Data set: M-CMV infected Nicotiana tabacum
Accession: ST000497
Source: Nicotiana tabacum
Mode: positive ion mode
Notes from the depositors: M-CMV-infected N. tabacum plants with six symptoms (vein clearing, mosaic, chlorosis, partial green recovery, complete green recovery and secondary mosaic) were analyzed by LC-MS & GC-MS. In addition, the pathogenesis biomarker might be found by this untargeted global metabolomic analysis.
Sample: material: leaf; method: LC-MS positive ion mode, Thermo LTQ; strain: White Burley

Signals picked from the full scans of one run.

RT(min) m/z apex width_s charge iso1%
4.03 224.1 2.9e4 3 - -
4.03 346.1 2.6e4 3 1 21
4.03 247.2 2.3e4 2 - -
4.03 226.2 1.8e4 4 - -
4.04 308.2 2.4e4 2 - -
4.04 313.3 1.3e4 4 - -
4.04 334.3 1.1e4 3 - -
4.04 418.5 1.8e4 4 - -
4.04 321.3 1.7e4 2 - -
4.04 230.2 1.6e4 4 - -
4.04 523.5 1.2e4 4 - -
4.04 463.2 1.2e4 3 - -
4.05 246.1 4.5e4 2 - -
4.05 481.4 2.3e4 2 - -
4.05 413.4 2.1e4 5 - -
4.05 458.6 1.6e4 2 - -
4.05 251.2 1.2e4 4 - -
4.06 459.3 3.0e4 2 - -
4.06 373.4 2.8e4 2 1 39
4.06 700.4 2.3e4 4 - -
4.06 460.3 1.6e4 4 - -
4.06 548.3 1.3e4 3 - -
4.06 368.2 1.3e4 3 - -
4.06 554.3 1.1e4 2 - -
4.07 822.5 5.5e4 2 - -
4.07 821.3 4.1e4 2 - -
4.07 805.4 2.6e4 2 1 63
4.07 147.1 1.9e4 59 - -
4.07 844.8 1.2e4 6 - -
4.07 534.4 1.1e4 4 - -
4.07 877.3 1.1e4 6 - -
4.07 354.3 1.0e4 10 - -
4.08 790.8 1.7e4 3 1 36
4.08 294.3 1.6e4 3 - -
4.08 855.4 1.0e4 2 - -
4.09 392.2 1.8e4 5 - -
4.09 365.4 1.7e4 2 - -
4.09 644.5 1.7e4 2 - -
4.10 308.2 2.9e4 2 - -
4.10 235.2 1.9e4 4 - -
4.11 845.6 3.7e4 3 - -
4.11 242.1 2.5e4 4 - -
4.12 838.1 5.9e4 2 1 68
4.12 244.1 4.4e4 2 - -
4.12 268.2 2.6e4 2 - -
4.12 249.2 2.4e4 2 - -
4.12 273.2 1.5e4 3 - -
4.12 269.2 1.4e4 4 - -
4.12 245.2 1.4e4 4 - -
4.12 865.2 1.2e4 4 - -
4.12 875.4 1.0e4 5 - -
4.13 95.3 4.6e4 2 - -
4.13 457.5 2.8e4 2 - -
4.13 454.5 2.5e4 6 - -
4.13 104.0 1.8e4 60 - -
4.13 290.3 1.4e4 3 - -
4.13 482.5 1.3e4 4 - -
4.13 836.5 1.2e4 6 - -
4.13 298.2 1.0e4 6 - -
4.13 191.2 5.0e4 2 - -
4.13 133.0 2.3e4 51 - -
4.13 130.1 1.5e4 76 - -
4.14 192.2 1.7e4 3 - -
4.14 406.4 1.2e4 2 - -
4.14 515.5 1.2e4 3 - -
4.14 492.4 1.0e4 6 - -
4.16 593.2 4.1e4 2 1 50
4.16 821.9 2.3e4 2 1 47
4.16 556.4 1.2e4 2 - -
4.17 525.5 4.7e4 2 1 33
4.17 520.1 3.2e4 2 - -
4.17 530.6 1.5e4 3 - -
4.17 671.7 1.4e4 4 1 41
4.17 895.2 1.1e4 2 - -
4.18 305.2 5.5e4 2 1 25
4.18 969.2 4.8e4 2 1 48
4.18 294.1 4.6e4 2 1 32
4.18 757.6 2.8e4 3 1 55
4.18 991.6 2.3e4 3 1 53
4.18 345.3 1.0e4 3 - -
4.19 752.2 5.3e4 2 - -
4.19 216.2 4.2e4 2 - -
4.19 241.1 3.6e4 2 - -
4.19 547.5 3.3e4 5 - -
4.19 389.3 2.1e4 3 - -
4.19 390.5 2.1e4 3 - -
4.19 238.2 2.1e4 2 - -
4.19 299.2 2.0e4 3 - -
4.19 968.5 1.7e4 2 - -
4.19 242.2 1.3e4 3 - -
4.19 751.5 1.3e4 2 - -
4.19 412.4 1.2e4 4 - -
4.19 483.4 1.2e4 6 - -
4.19 485.3 1.0e4 4 - -
4.19 805.4 3.7e4 3 1 62
4.19 353.4 2.2e4 2 - -
4.19 611.4 2.2e4 2 1 39
4.19 804.9 1.3e4 4 - -
4.19 331.2 1.1e4 3 - -
4.19 634.4 1.0e4 3 - -
4.20 606.2 3.7e4 2 1 27
4.20 92.2 1.7e4 6 - -
4.20 368.3 1.5e4 2 - -
4.20 373.3 1.5e4 2 - -
4.20 414.4 1.5e4 4 - -
4.20 369.3 1.3e4 2 - -
4.20 363.3 1.2e4 5 - -
4.20 440.6 1.2e4 5 - -
4.20 439.4 1.1e4 3 - -
4.20 399.5 1.1e4 2 - -
4.21 207.2 2.6e4 2 - -
4.21 837.0 2.0e4 5 1 55
4.21 94.1 1.8e4 59 - -
4.21 240.2 1.6e4 4 - -
4.21 226.2 1.5e4 3 - -
4.21 365.4 1.2e4 3 - -
4.22 538.2 1.2e4 12 1 46
4.22 610.4 1.1e4 6 - -
4.22 194.2 5.7e4 2 - -
4.22 218.1 2.8e4 3 - -
4.22 341.4 2.8e4 4 - -
4.22 282.2 1.2e4 3 - -
4.22 254.2 1.1e4 6 - -
4.23 523.4 1.6e4 4 - -
4.23 361.4 1.3e4 5 - -
4.24 250.2 3.2e4 2 - -
4.24 255.2 1.7e4 3 - -
4.24 522.4 1.6e4 4 - -
4.24 356.4 1.0e4 4 - -
4.24 390.3 3.3e4 2 - -
4.24 326.4 1.0e4 5 - -
4.25 367.4 1.1e4 3 - -
4.25 749.7 1.1e4 6 - -
4.26 309.2 4.1e4 2 - -
4.26 238.2 3.2e4 2 - -
4.26 260.1 2.5e4 2 - -
4.26 362.2 1.7e4 6 - -
4.26 821.1 1.6e4 3 - -
4.26 101.0 1.6e4 44 - -
4.26 370.2 1.6e4 3 - -
4.26 822.2 1.4e4 2 - -
4.26 837.7 1.2e4 3 - -
4.26 327.3 1.1e4 4 - -
4.26 859.5 1.1e4 5 - -
4.27 554.5 3.1e4 2 1 49
4.27 237.3 1.9e4 3 - -
4.28 490.4 1.2e4 4 - -
4.29 433.4 1.9e4 2 1 40
4.29 976.7 1.8e4 2 1 64
4.29 459.5 1.4e4 2 - -
4.29 610.2 1.1e4 4 - -
4.29 268.2 2.7e4 2 - -
4.29 829.5 2.5e4 2 1 63
4.29 823.4 2.3e4 2 - -
4.29 670.6 1.2e4 2 1 58
4.29 492.4 1.1e4 3 - -
4.30 664.4 2.3e4 3 1 48
4.30 669.6 1.7e4 2 - -
4.31 312.4 1.6e4 3 - -
4.32 318.1 5.3e4 2 1 24
4.32 287.1 3.3e4 5 - -
4.32 323.3 2.6e4 2 - -
4.32 231.3 1.8e4 4 - -
4.32 148.1 1.4e4 77 - -
4.33 390.3 3.1e4 1 - -
4.33 405.3 2.8e4 3 - -
4.33 208.2 2.8e4 3 - -
4.33 406.4 2.3e4 2 - -
4.33 525.5 1.8e4 3 - -
4.33 356.4 1.7e4 2 - -
4.33 466.5 1.3e4 3 - -
4.33 526.5 1.0e4 3 - -
4.33 270.3 1.0e4 13 - -
4.34 115.1 1.9e4 60 - -
4.34 243.3 1.4e4 2 - -
4.34 300.3 1.3e4 4 - -
4.34 315.3 1.3e4 2 - -
4.34 389.4 1.2e4 3 - -
4.34 822.7 1.2e4 2 - -
4.34 404.3 1.2e4 6 - -
4.34 190.1 2.4e4 3 - -
4.34 286.4 2.0e4 3 - -
4.34 487.4 1.9e4 3 - -
4.34 667.6 1.4e4 3 - -
4.34 265.2 1.3e4 3 - -
4.35 378.5 4.2e4 2 - -
4.35 761.4 1.0e4 2 - -
4.35 326.3 1.0e4 2 - -
4.36 578.9 2.8e4 2 - -
4.36 330.3 1.5e4 3 - -
4.36 351.4 1.5e4 3 - -
4.36 352.0 4.8e4 2 - -
4.37 805.4 4.6e4 2 1 29
4.37 422.4 2.1e4 3 - -
4.37 377.3 1.8e4 3 - -
4.37 459.5 1.6e4 3 1 36
4.37 827.6 1.6e4 2 1 69
4.37 419.3 1.4e4 5 - -
4.37 804.7 1.4e4 2 - -
4.37 440.4 1.0e4 5 - -
4.37 355.2 1.0e4 5 - -
4.38 189.1 2.1e4 8 - -
4.38 129.1 2.0e4 36 - -
4.38 752.3 1.7e4 4 1 57
4.38 371.4 1.4e4 3 - -
4.38 445.3 1.1e4 2 - -
4.38 699.6 1.1e4 5 - -
4.38 758.5 1.0e4 2 - -
4.38 694.4 1.0e4 4 - -
4.38 220.1 4.3e4 2 - -
4.38 606.2 1.9e4 3 1 41
4.38 225.2 1.6e4 3 - -
4.38 117.0 1.1e4 58 - -
4.39 262.3 3.0e4 2 - -
4.39 232.1 2.1e4 3 - -
4.39 233.4 1.6e4 11 - -
4.39 103.1 1.6e4 69 - -
4.39 582.3 1.3e4 3 - -
4.39 429.3 1.1e4 7 - -
4.39 583.4 1.0e4 8 - -
4.40 306.3 2.6e4 2 - -
4.40 492.5 1.3e4 3 - -
4.41 441.4 1.3e4 9 - -
4.42 385.3 1.7e4 2 - -
4.42 324.2 1.1e4 8 - -
4.42 296.2 2.5e4 2 - -
4.42 734.0 2.0e4 2 - -
4.42 821.5 1.6e4 2 - -
4.42 382.4 1.6e4 5 - -
4.42 505.3 1.6e4 3 - -
4.42 297.2 1.1e4 6 - -
4.42 383.5 1.0e4 8 - -
4.43 86.3 2.5e4 11 - -
4.43 824.2 2.3e4 4 - -
4.43 545.5 1.8e4 4 - -
4.43 826.7 1.5e4 4 - -
4.43 882.4 1.2e4 4 1 46
4.43 387.4 1.2e4 4 - -
4.43 343.2 1.0e4 5 - -
4.43 416.2 1.0e4 2 - -
4.44 448.3 1.9e4 5 1 37
4.44 880.2 1.5e4 3 1 56
4.44 365.4 1.5e4 12 - -
4.44 502.4 1.1e4 8 - -
4.44 587.6 3.0e4 3 1 60
4.44 863.3 2.6e4 3 1 72
4.44 967.5 2.3e4 4 1 66
4.44 415.4 1.9e4 3 1 31
4.44 835.6 1.5e4 3 - -
4.45 860.3 4.7e4 2 1 68
4.45 381.4 3.4e4 2 - -
4.45 863.5 3.4e4 4 1 55
4.45 845.4 3.2e4 4 1 70
4.45 689.6 2.0e4 2 - -
4.45 376.3 1.6e4 3 - -
4.45 836.5 1.4e4 3 1 67
4.45 685.7 1.3e4 3 - -
4.45 875.5 1.2e4 4 1 76
4.45 715.6 1.2e4 6 - -
4.45 869.4 1.1e4 2 - -
4.46 483.5 2.0e4 3 1 47
4.46 845.6 2.0e4 4 - -
4.46 885.4 1.9e4 3 - -
4.46 871.4 1.5e4 3 - -
4.46 268.2 1.4e4 3 - -
4.46 439.5 1.2e4 4 - -
4.46 870.6 1.2e4 3 - -
4.46 913.8 1.1e4 4 - -
4.46 503.5 1.0e4 9 - -
4.47 407.5 2.8e4 4 - -
4.47 374.3 2.6e4 3 - -
4.47 226.1 2.4e4 2 - -
4.47 191.1 2.0e4 3 - -
4.47 346.2 2.0e4 2 - -
4.47 329.3 1.6e4 3 - -
4.47 589.6 1.5e4 2 - -
4.48 433.4 4.2e4 2 1 19
4.48 976.6 2.8e4 2 1 88
4.48 422.2 2.0e4 5 - -
4.48 411.4 1.6e4 3 - -
4.48 535.5 1.6e4 4 - -
4.48 427.5 1.5e4 4 - -
4.48 887.9 1.2e4 5 - -
4.48 489.2 1.2e4 3 - -
4.48 567.1 1.2e4 2 - -
4.48 441.6 1.1e4 4 - -
4.48 389.5 1.3e4 3 - -
4.49 603.5 2.1e4 2 1 44
4.49 307.3 1.9e4 2 - -
4.49 638.5 1.7e4 2 1 66
4.49 328.3 1.6e4 2 - -
4.49 597.6 1.5e4 3 - -
4.49 107.0 1.4e4 58 - -
4.49 465.3 1.4e4 4 - -
4.49 92.1 1.2e4 7 - -
4.49 488.5 1.0e4 2 - -
4.50 598.3 2.4e4 2 1 45
4.50 637.5 1.7e4 3 - -
4.50 155.1 1.3e4 6 - -
4.50 361.4 1.2e4 15 - -
4.50 452.3 1.2e4 6 - -
4.50 290.5 2.3e4 3 - -
4.50 331.3 1.8e4 3 - -
4.50 457.4 1.2e4 6 - -
4.51 347.4 6.0e4 2 - -
4.51 291.2 5.8e4 2 1 28
4.51 305.2 5.8e4 2 - -
4.51 363.4 5.5e4 2 1 22
4.51 348.3 2.7e4 2 - -
4.51 854.3 2.4e4 1 - -
4.51 313.3 2.2e4 2 - -
4.51 323.2 1.8e4 2 - -
4.51 859.8 1.6e4 1 1 36
4.51 273.2 1.5e4 3 - -
4.51 546.5 1.1e4 4 - -
4.51 385.4 1.1e4 5 - -
4.52 325.3 4.6e4 2 - -
4.52 893.4 1.2e4 3 - -
4.53 399.3 4.2e4 2 - -
4.53 524.4 3.2e4 2 - -
4.53 393.4 2.0e4 3 - -
4.53 485.3 1.0e4 7 - -
4.54 523.4 2.9e4 2 - -
4.54 220.1 1.6e4 4 - -
4.54 225.2 1.6e4 7 - -
4.54 388.3 1.3e4 2 1 42
4.54 467.4 1.0e4 6 - -
4.54 252.2 2.7e4 2 - -
4.55 425.4 3.0e4 3 1 40
4.55 402.4 1.6e4 2 - -
4.55 574.2 1.5e4 2 - -
4.55 579.5 1.4e4 2 - -
4.55 332.3 1.1e4 3 - -
4.56 420.3 3.8e4 2 1 32
4.56 379.2 2.6e4 2 1 25
4.56 373.5 1.5e4 3 - -
4.56 823.4 3.7e4 2 - -
4.56 408.3 1.4e4 5 - -
4.56 845.6 1.3e4 2 - -
4.56 543.6 1.1e4 6 - -
4.56 600.5 1.0e4 2 - -
4.57 453.4 5.2e4 2 1 44
4.57 926.7 3.1e4 2 - -
4.57 535.5 1.9e4 2 - -
4.57 522.4 1.4e4 4 - -
4.58 377.3 1.9e4 2 - -
4.58 461.5 1.5e4 2 - -
4.58 214.2 2.2e4 3 - -
4.58 502.1 1.4e4 2 - -
4.60 365.4 3.3e4 2 - -
4.60 343.2 1.8e4 5 - -
4.60 272.2 1.7e4 2 - -
4.60 451.4 1.2e4 2 - -
4.60 352.3 1.1e4 2 - -
4.60 713.5 1.0e4 3 - -
4.60 541.5 1.0e4 10 - -
4.61 253.2 2.2e4 2 - -
4.61 256.1 2.2e4 2 - -
4.61 255.2 1.5e4 4 - -
4.61 240.2 1.2e4 4 - -
4.61 789.4 1.1e4 3 - -
4.61 794.0 2.3e4 2 - -
4.61 761.4 1.9e4 4 - -
4.61 450.1 1.8e4 2 - -
4.61 509.0 1.3e4 2 - -
4.62 804.8 5.3e4 2 - -
4.62 432.5 3.8e4 2 - -
4.62 440.1 3.5e4 2 - -
4.62 439.0 3.5e4 2 - -
4.62 233.2 3.1e4 2 - -
4.62 268.2 2.4e4 3 - -
4.62 134.1 2.1e4 3 - -
4.62 254.2 2.0e4 4 - -
4.62 518.4 1.5e4 4 - -
4.62 442.1 1.2e4 6 - -
4.62 297.2 1.1e4 2 - -
4.62 299.2 1.0e4 4 - -
4.62 230.2 2.9e4 2 - -
4.62 424.2 1.2e4 2 - -
4.63 216.3 3.2e4 2 - -
4.63 94.1 2.0e4 24 - -
4.63 282.2 1.3e4 3 - -
4.64 794.3 3.5e4 6 - -
4.64 473.4 3.4e4 2 - -
4.64 967.9 1.7e4 3 - -
4.64 386.2 1.6e4 2 - -
4.64 391.2 5.7e4 2 - -
4.64 395.3 3.6e4 3 1 40
4.64 388.2 3.5e4 2 - -
4.64 520.2 3.5e4 4 - -
4.64 373.3 3.3e4 2 - -
4.64 394.4 3.0e4 2 - -
4.64 326.3 2.6e4 2 - -
4.64 327.4 2.6e4 2 - -
4.64 372.3 2.5e4 3 - -
4.64 393.3 2.2e4 2 - -
4.64 487.2 2.1e4 1 - -
4.64 371.3 1.9e4 5 - -
4.64 649.6 1.1e4 5 - -
4.64 865.6 1.0e4 8 - -
